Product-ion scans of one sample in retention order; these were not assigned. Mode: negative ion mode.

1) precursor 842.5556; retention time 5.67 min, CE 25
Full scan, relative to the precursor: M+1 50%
strong (>30%): 281.2494 295.1919 319.2296 782.5327 842.5610
medium (5-30%): 255.2330 279.2314 301.2127 303.2323 382.6761 756.4836

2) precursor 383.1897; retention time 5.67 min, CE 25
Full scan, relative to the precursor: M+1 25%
strong (>30%): 383.1892
medium (5-30%): 99.9248 116.9275
weak (<5%): 115.9195 192.1526 271.2394 301.2290 339.1985 353.1770 371.1884

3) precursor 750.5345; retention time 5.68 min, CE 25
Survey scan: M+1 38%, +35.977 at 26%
strong (>30%): 750.5353
medium (5-30%): 301.2259
weak (<5%): 105.9720 246.7708

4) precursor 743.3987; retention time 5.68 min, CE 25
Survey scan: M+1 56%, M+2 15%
strong (>30%): 115.9197 158.9745
medium (5-30%): 140.9133 206.0464 274.7880 279.2338 301.2247 562.0331 595.9944

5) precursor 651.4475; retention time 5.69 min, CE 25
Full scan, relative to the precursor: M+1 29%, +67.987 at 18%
strong (>30%): 194.9002 301.2108 395.2558 591.4214

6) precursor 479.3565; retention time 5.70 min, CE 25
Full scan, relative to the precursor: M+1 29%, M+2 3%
strong (>30%): 479.3563
weak (<5%): 77.9872 119.8363 183.1487 282.2522 301.2298 303.0548 466.5324

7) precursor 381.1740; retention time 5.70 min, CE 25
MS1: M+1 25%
strong (>30%): 381.1731
medium (5-30%): 99.9247 115.9195 116.9275
weak (<5%): 100.9248 111.9432 139.1019 246.0555 285.8789 301.2136 337.1844 369.1719

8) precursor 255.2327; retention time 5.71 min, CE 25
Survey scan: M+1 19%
strong (>30%): 255.2325
weak (<5%): 186.9289

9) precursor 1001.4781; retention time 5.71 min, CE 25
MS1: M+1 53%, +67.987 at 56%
strong (>30%): 283.2430 327.2333 865.5042
medium (5-30%): 254.7580 280.8236

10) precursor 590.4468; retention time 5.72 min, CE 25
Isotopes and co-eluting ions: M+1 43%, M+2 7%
strong (>30%): 590.4465
weak (<5%): 79.0199 110.9418 173.1634 193.0202 218.8314 230.1467 301.2290 336.2222 365.3428 500.0192

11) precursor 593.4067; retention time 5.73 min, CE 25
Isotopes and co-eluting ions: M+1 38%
strong (>30%): 90.0742 143.9144 159.8438 186.0456 227.0827 301.2093

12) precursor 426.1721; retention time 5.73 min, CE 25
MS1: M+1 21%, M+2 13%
strong (>30%): 99.9248 115.9196 301.2293 381.1729
medium (5-30%): 311.6616

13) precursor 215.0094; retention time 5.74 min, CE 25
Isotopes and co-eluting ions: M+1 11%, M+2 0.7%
strong (>30%): 215.0092
weak (<5%): 214.9607 215.0484 215.0584 215.1279

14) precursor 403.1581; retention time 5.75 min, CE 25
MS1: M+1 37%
strong (>30%): 99.9246 115.9194 116.9276 403.1582
medium (5-30%): 77.0359 112.9847 137.9856 154.9322 198.9223 253.0174 385.1436 399.1274

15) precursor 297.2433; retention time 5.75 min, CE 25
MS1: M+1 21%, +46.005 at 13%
strong (>30%): 297.2425
weak (<5%): 154.0971

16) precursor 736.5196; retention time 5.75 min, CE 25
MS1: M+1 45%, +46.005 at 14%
strong (>30%): 736.5187
weak (<5%): 301.2343 364.8267 409.1151

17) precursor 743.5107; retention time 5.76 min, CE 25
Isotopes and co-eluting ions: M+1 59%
strong (>30%): 168.0595 227.2401 238.7621 253.1889 279.2328 301.2355 388.1805 687.2002 697.4418 743.5042

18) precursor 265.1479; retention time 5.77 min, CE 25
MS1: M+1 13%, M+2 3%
strong (>30%): 265.1476
medium (5-30%): 96.9590

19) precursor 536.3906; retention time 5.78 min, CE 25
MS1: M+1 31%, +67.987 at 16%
strong (>30%): 339.3269 536.3852
medium (5-30%): 140.0108 301.2104
weak (<5%): 77.9142 78.9578 144.9065 196.0361

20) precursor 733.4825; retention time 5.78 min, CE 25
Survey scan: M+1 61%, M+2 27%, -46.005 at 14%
strong (>30%): 110.9507 174.2023 301.2076 376.3683

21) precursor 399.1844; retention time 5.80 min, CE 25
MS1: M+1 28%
strong (>30%): 399.1841
medium (5-30%): 115.9197 367.1950
weak (<5%): 92.9277 144.9040 148.9171 194.9233 226.8362 301.2190 382.1797

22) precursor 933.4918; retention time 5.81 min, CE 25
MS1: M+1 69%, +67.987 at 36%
strong (>30%): 283.2415 327.2333 865.4995
medium (5-30%): 80.8976 168.0455 247.9743 301.2142 420.7834 523.1846 656.6996

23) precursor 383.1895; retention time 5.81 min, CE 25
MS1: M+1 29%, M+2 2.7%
strong (>30%): 383.1894
medium (5-30%): 116.9275
weak (<5%): 99.9247 100.9326 115.9197 117.9350 339.1989 353.1797 371.1898

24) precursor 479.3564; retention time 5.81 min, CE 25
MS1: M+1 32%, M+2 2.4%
strong (>30%): 479.3562
weak (<5%): 119.8355

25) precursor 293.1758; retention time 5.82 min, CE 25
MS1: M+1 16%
strong (>30%): 221.1543 236.1051 293.1783
medium (5-30%): 193.1596 220.1467
weak (<5%): 96.9589 132.8399 221.1295 221.1794 236.0775 237.1135 249.1854

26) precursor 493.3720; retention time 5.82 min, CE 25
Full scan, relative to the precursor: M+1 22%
strong (>30%): 493.3723
weak (<5%): 110.9404 213.8824 227.9963 228.0190 301.2114 447.2393 465.2522 479.3663

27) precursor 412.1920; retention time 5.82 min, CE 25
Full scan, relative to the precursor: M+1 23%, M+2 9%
strong (>30%): 115.9198 116.9275 386.2130
medium (5-30%): 99.9245 278.7958 283.2619 301.2069 366.1858 368.2059 382.1838 389.7166 412.1915

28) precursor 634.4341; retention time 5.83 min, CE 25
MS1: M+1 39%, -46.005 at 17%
strong (>30%): 100.0397 101.0229 119.0340 141.9044 171.1020 588.4266 616.4225
medium (5-30%): 127.0844 202.0727

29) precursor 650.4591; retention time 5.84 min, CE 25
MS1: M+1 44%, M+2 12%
strong (>30%): 366.1865 650.4592
medium (5-30%): 99.9249 283.2638
weak (<5%): 81.9589 95.9401 115.9197 174.9549 242.9426 242.9677 255.2315 301.2346 310.9299 365.3445 378.9168 380.1678

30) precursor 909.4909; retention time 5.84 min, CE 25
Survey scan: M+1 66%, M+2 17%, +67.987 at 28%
strong (>30%): 303.2328 327.2330 841.5026
medium (5-30%): 259.2437 283.2428
weak (<5%): 152.9956 195.1599 229.1974 279.1582 301.2222 303.2011 306.0592 805.8359

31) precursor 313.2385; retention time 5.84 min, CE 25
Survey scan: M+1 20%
strong (>30%): 75.0076 255.2331 313.2378
medium (5-30%): 137.1091 214.1085 226.7404 269.2119 285.2049 301.2332
weak (<5%): 110.9512 156.8769 172.9199

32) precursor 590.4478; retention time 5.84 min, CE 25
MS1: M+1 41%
strong (>30%): 590.4464
weak (<5%): 234.7292 255.2316 301.2265 336.2196 338.0468 452.1544

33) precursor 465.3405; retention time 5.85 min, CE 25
strong (>30%): 465.3403
medium (5-30%): 96.9591 192.9273 226.8959 301.2151 397.2438 433.1646
weak (<5%): 88.9972 133.8876 226.8724

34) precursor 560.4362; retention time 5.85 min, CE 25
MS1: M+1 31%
strong (>30%): 560.4360
weak (<5%): 140.1066 214.0289 246.1886 288.9376 301.2226

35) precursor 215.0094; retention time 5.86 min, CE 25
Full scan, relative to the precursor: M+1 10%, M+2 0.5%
strong (>30%): 215.0093
weak (<5%): 214.9596 215.0480 215.0574 215.1271

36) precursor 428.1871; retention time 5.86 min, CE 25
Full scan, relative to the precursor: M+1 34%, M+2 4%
strong (>30%): 99.9247 115.9197 383.1896
medium (5-30%): 116.9275 144.9223 301.2095
weak (<5%): 100.9324 140.0828 161.8932 168.0502 291.8853 340.2167 370.1195 371.1897 379.2052 383.2461 411.1461

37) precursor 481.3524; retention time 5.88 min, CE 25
strong (>30%): 256.2347 283.2617 284.2681 409.3115
medium (5-30%): 110.9402 174.9564 196.0385 255.2336 272.1275 413.2246

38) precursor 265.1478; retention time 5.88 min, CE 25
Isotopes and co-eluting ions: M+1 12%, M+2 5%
strong (>30%): 265.1477
medium (5-30%): 96.9590

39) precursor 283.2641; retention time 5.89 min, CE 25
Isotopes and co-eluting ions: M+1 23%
strong (>30%): 283.2640
weak (<5%): 283.1907

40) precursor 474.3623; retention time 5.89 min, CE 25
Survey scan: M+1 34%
strong (>30%): 474.3618
weak (<5%): 196.0774 229.2673 267.8331 301.2058 301.2375 389.7543 428.3733 429.1923 455.2332

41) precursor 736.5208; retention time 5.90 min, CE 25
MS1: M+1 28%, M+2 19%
strong (>30%): 736.5197
weak (<5%): 168.0564 248.1527 301.2209

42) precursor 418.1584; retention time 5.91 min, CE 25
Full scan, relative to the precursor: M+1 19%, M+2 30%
strong (>30%): 301.2205 383.1895
medium (5-30%): 88.8737 99.9239 134.8941 188.1037 362.6821

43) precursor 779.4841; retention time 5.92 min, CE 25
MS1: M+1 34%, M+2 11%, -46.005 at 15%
strong (>30%): 279.2328 289.2173 779.4924
medium (5-30%): 245.2269 255.2318 256.2369 289.2537 301.2233 343.2262 344.2308
weak (<5%): 109.8526 191.1804 243.8514 263.9494 281.2245 450.7990 759.6873

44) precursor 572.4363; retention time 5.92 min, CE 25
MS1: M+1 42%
strong (>30%): 572.4360
weak (<5%): 185.8360 429.2806 526.8793

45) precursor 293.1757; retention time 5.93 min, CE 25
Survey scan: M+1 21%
strong (>30%): 221.1543 236.1050 293.1781
medium (5-30%): 193.1592 220.1464
weak (<5%): 96.9593 207.1388 221.1290 221.1803 235.1350 236.1328 249.1852

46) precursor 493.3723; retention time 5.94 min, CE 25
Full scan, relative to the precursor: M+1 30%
strong (>30%): 493.3721
weak (<5%): 121.9207 129.0993 140.0383 228.1423 252.0301 298.7288 301.2149 331.9618 447.2373 465.2487

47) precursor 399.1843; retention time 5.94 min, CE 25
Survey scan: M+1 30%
strong (>30%): 399.1844
medium (5-30%): 115.9199 367.1931
weak (<5%): 92.9279 144.8994 148.9175 194.9239 301.2134

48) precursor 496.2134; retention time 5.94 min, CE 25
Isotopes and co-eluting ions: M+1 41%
strong (>30%): 99.9248 115.9198 226.8746 301.2257 440.2244 452.2226 483.2047 496.2123
medium (5-30%): 116.9277 144.9234 175.9413 281.9409 412.2285

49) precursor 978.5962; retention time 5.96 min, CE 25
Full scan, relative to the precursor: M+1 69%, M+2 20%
strong (>30%): 75.0766 301.2228 303.2321 327.2343 842.5045
medium (5-30%): 209.2377 236.0836 564.7079

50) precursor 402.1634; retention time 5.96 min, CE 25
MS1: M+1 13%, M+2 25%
strong (>30%): 402.1634
medium (5-30%): 99.9244 118.8985 366.1869
weak (<5%): 115.9195 122.8460 135.9015 138.9770 228.0496 301.2314

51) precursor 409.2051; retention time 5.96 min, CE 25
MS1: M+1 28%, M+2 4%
strong (>30%): 409.2051
medium (5-30%): 99.9247 115.9196 116.9275
weak (<5%): 100.9324 117.9351 347.2058 365.2160 379.1957 397.2054 405.1740

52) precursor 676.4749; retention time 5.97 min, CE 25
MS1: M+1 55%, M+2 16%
strong (>30%): 676.4746
medium (5-30%): 99.9247 366.1865 392.2021
weak (<5%): 110.9533 112.9844 157.8853 263.2035 283.2648 301.2296 309.2790 383.8876 409.7176

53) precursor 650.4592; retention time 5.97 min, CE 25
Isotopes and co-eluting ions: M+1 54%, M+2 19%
strong (>30%): 366.1868 650.4599
medium (5-30%): 99.9244 283.2663
weak (<5%): 115.9197 119.0358 174.9552 242.9422 343.3433 380.7697 476.5529

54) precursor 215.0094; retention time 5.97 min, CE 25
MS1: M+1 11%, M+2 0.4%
strong (>30%): 215.0093
weak (<5%): 214.9609 214.9703 215.0482 215.0586 215.1279

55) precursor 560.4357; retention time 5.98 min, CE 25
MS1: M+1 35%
strong (>30%): 560.4354
weak (<5%): 140.1049

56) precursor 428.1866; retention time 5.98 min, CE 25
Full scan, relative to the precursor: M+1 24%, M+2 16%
strong (>30%): 99.9247 115.9196 144.9227 383.1894 392.2014
medium (5-30%): 116.9276 118.8987 301.2054 301.2399
weak (<5%): 100.9327 135.9021 224.9791 343.3466 368.4117

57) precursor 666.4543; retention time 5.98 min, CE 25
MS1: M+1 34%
strong (>30%): 383.1893
medium (5-30%): 116.9274
weak (<5%): 115.9201 127.8569 194.0222 301.2109 325.7335 383.1312 383.2463 615.2872 664.4852

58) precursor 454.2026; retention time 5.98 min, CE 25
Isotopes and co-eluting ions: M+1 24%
strong (>30%): 99.9247 115.9198 409.2047
medium (5-30%): 100.9323 116.9278 134.9787 144.9225 257.2398 301.2294 338.7550

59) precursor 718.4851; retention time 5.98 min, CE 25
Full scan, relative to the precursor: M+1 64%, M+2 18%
strong (>30%): 409.2052
medium (5-30%): 116.9274 301.2204 658.4999
weak (<5%): 99.9249 132.9730 144.9041 151.9790 228.2048 274.0023 279.2316 409.1434

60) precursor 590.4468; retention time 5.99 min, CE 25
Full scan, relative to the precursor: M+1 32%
strong (>30%): 590.4468
weak (<5%): 140.8501 157.9242 301.2427

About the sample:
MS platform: Thermo Q Exactive Plus Orbitrap
Study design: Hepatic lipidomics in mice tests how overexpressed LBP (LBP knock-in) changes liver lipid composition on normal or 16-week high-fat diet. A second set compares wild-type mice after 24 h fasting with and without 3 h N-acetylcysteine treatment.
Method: negative mode, reversed phase C18
Run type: pooled QC
Run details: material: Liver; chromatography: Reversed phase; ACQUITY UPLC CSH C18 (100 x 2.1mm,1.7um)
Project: Lipidomics study on the effect of LBP protein on hepatic lipid composition in mice
